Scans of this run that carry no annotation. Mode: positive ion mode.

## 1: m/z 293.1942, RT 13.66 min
114.053 9
115.959 100
116.966 9
117.955 77
118.961 11
119.949 48
120.949 7
125.962 9
126.966 8
133.969 25
135.964 12
139.959 7
153.985 7
158.952 15
161.122 6
181.160 8
185.119 7
185.957 6
192.168 9
198.855 6
209.990 8
211.939 12
222.871 8
229.947 25
229.971 10
231.939 20
236.856 7
247.828 9
247.957 19
249.960 8
254.278 8
264.089 13
266.128 7
291.136 9
291.252 24
293.191 8

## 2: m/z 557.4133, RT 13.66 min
204.142 6
214.058 7
229.150 6
231.067 7
233.064 7
253.028 7
255.043 15
303.165 7
304.118 6
314.014 7
315.174 6
317.103 14
319.202 8
327.213 11
328.214 7
341.222 7
343.210 10
346.137 8
353.246 8
355.171 6
356.209 8
370.183 7
373.204 8
390.184 7
402.797 7
421.231 7
422.251 9
427.265 7
435.945 7
451.192 6
509.282 6
514.458 7
554.458 8
555.319 7
555.394 7
557.415 100

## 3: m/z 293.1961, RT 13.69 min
76.938 6
97.952 9
105.083 7
115.960 100
116.965 7
117.954 83
118.964 6
119.950 10
122.957 7
128.057 6
133.970 15
134.974 6
135.966 6
149.091 6
158.957 10
180.097 5
182.962 8
185.125 8
193.112 8
198.852 6
203.136 6
205.121 5
206.927 5
210.863 6
211.942 5
213.939 7
216.874 5
221.876 5
227.852 5
229.947 23
231.940 6
237.120 7
238.115 6
239.882 5
247.190 6
247.958 7

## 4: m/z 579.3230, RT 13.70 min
136.087 11
141.050 9
146.910 11
170.954 10
191.062 10
200.223 7
227.963 10
231.049 10
249.129 8
253.009 7
255.049 9
263.144 8
275.130 7
281.043 9
282.177 8
283.083 8
283.257 9
300.176 8
302.049 9
309.154 8
327.212 18
328.209 11
329.238 7
371.197 7
373.210 7
397.228 10
399.184 8
443.159 9
447.312 9
467.095 7
525.472 9
538.562 10
577.351 9
577.405 8
577.438 7
579.323 100

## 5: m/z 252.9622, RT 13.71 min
76.929 12
78.922 6
91.051 9
95.082 9
115.960 100
116.966 11
117.925 8
117.954 43
118.956 12
119.055 19
119.951 15
120.938 9
121.948 9
125.955 19
127.982 5
130.957 8
133.971 11
134.089 8
135.081 11
135.962 9
157.093 10
160.105 11
162.095 8
165.080 12
167.858 13
171.084 10
174.983 9
192.866 7
211.149 8
211.944 10
212.126 8
222.116 7
251.125 8

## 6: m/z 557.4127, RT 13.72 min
121.056 8
144.991 8
170.949 7
190.105 6
204.058 7
206.061 9
211.143 7
227.040 5
233.103 7
240.271 7
255.046 9
271.028 6
273.126 5
289.101 5
323.110 7
325.021 6
325.204 7
327.142 5
327.212 7
339.111 9
343.259 8
347.170 6
353.241 5
356.150 8
370.103 6
373.219 13
376.899 5
381.796 10
447.270 6
473.108 8
517.213 9
517.299 6
520.491 6
554.241 5
555.236 9
557.415 100

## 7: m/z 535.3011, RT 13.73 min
103.005 10
103.979 10
119.042 11
120.039 9
158.963 11
205.050 10
212.016 9
212.193 16
226.881 9
228.092 19
231.978 11
233.097 10
242.005 10
252.109 10
253.107 10
271.100 12
296.958 11
301.200 19
302.975 9
318.781 14
320.949 10
323.143 10
329.137 10
335.813 10
336.790 17
344.212 14
346.138 13
351.726 10
363.773 14
369.293 12
378.200 11
399.228 9
401.100 10
408.765 11
471.765 14
535.303 100

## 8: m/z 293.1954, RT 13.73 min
76.933 7
90.973 10
98.958 8
100.953 6
115.959 100
116.962 8
117.954 69
118.958 20
119.951 18
119.985 6
131.927 9
133.970 15
134.036 7
135.966 8
151.981 9
152.136 6
158.958 15
161.992 11
166.003 7
190.102 8
201.124 9
207.104 7
211.940 18
212.937 8
215.078 8
220.009 9
221.122 7
222.163 8
229.947 32
231.946 10
235.070 10
239.879 8
247.962 13
252.958 6
262.867 6
291.197 8

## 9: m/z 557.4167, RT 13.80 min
86.056 7
124.892 9
126.886 8
163.046 7
170.996 8
175.918 6
181.022 12
187.010 10
190.026 9
203.914 8
204.027 12
214.184 10
220.995 6
225.095 6
259.985 8
287.152 7
298.070 8
308.052 9
315.175 9
318.083 8
321.131 7
327.219 13
344.211 6
346.180 9
353.261 8
387.207 8
387.246 8
389.220 6
406.205 6
419.191 9
467.076 7
486.169 7
490.139 7
493.379 7
555.219 7
557.417 100

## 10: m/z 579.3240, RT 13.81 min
63.884 12
126.960 9
140.037 10
228.940 9
243.998 9
255.045 10
288.153 8
302.136 18
309.103 9
312.271 9
327.214 39
336.208 8
341.062 8
344.042 11
346.986 10
355.244 8
363.166 10
365.127 10
374.225 16
375.200 10
375.233 8
376.055 9
419.147 11
425.121 8
441.247 8
448.281 10
499.135 9
502.756 10
503.310 9
511.292 8
530.284 10
564.493 11
576.352 10
576.433 8
576.464 11
579.327 100

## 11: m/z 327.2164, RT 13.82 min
105.067 7
115.958 9
117.953 16
125.092 7
126.966 7
132.996 7
174.983 12
192.865 11
194.862 7
203.845 9
210.879 15
212.869 6
215.879 32
217.877 17
220.862 7
222.854 11
228.881 12
233.886 19
235.889 10
240.863 9
243.877 9
245.868 9
248.891 11
251.900 9
253.883 7
253.911 8
254.146 7
256.880 8
261.891 16
271.906 7
279.892 10
281.187 7
287.222 7
325.166 7
325.202 35
327.215 100

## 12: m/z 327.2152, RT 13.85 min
93.067 7
115.960 10
128.960 13
151.017 6
166.983 8
169.000 8
192.864 6
194.868 6
202.859 12
210.874 17
212.873 15
213.874 7
215.878 17
216.877 13
217.877 13
220.865 21
222.857 9
227.018 6
228.921 6
229.888 12
230.856 11
233.893 24
234.890 9
235.883 13
238.866 19
240.865 8
243.871 11
244.882 12
245.870 6
256.883 7
261.884 9
279.034 6
281.153 6
324.706 6
325.198 25
327.216 100

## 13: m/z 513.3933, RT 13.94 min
115.053 7
140.968 6
167.009 6
180.973 5
189.155 5
214.039 6
233.061 6
238.128 5
239.120 5
241.098 6
242.027 6
255.047 5
256.261 5
275.066 5
279.068 5
299.182 10
307.275 5
310.804 6
311.817 6
316.022 5
318.774 6
325.201 5
327.136 6
328.222 6
331.110 5
343.207 7
351.216 6
355.814 6
377.247 5
381.788 6
411.220 5
446.112 5
453.769 5
467.845 6
508.916 6
513.392 100

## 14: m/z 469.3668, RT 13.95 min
90.979 4
144.982 5
146.995 4
147.074 4
158.007 4
158.955 4
177.003 4
189.002 4
193.029 4
197.043 4
198.987 5
212.239 5
213.045 5
214.009 4
215.084 4
217.071 4
255.053 4
265.131 4
285.967 3
296.965 4
298.354 5
300.149 3
301.221 4
327.273 4
331.012 4
335.173 4
336.791 5
339.161 4
347.127 4
421.247 3
423.172 3
455.196 5
466.515 11
467.328 4
467.519 20
469.366 100

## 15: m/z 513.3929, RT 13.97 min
101.065 6
126.103 5
184.048 5
186.011 5
211.087 7
214.196 5
225.157 5
233.042 5
256.250 13
257.025 5
262.861 5
269.871 6
273.786 5
277.901 5
278.939 4
294.913 5
306.930 9
308.017 6
308.792 6
318.785 7
327.219 5
336.790 5
337.787 7
343.213 5
363.774 5
373.219 5
376.221 5
381.785 11
407.761 5
443.144 5
453.762 7
471.355 5
471.778 8
507.343 5
511.309 9
513.392 100

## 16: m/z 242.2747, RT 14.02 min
100.108 45
128.137 5
130.154 12
142.154 100
143.156 10
184.198 25
186.214 43
187.219 8
242.275 76

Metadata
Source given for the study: environmental samples
Acquired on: maXis
Preparation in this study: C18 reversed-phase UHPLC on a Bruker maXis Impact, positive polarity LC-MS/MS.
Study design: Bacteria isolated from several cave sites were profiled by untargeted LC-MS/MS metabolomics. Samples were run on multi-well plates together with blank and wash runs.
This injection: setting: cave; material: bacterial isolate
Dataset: Cave Bacteria Metabolic Profiling
Repository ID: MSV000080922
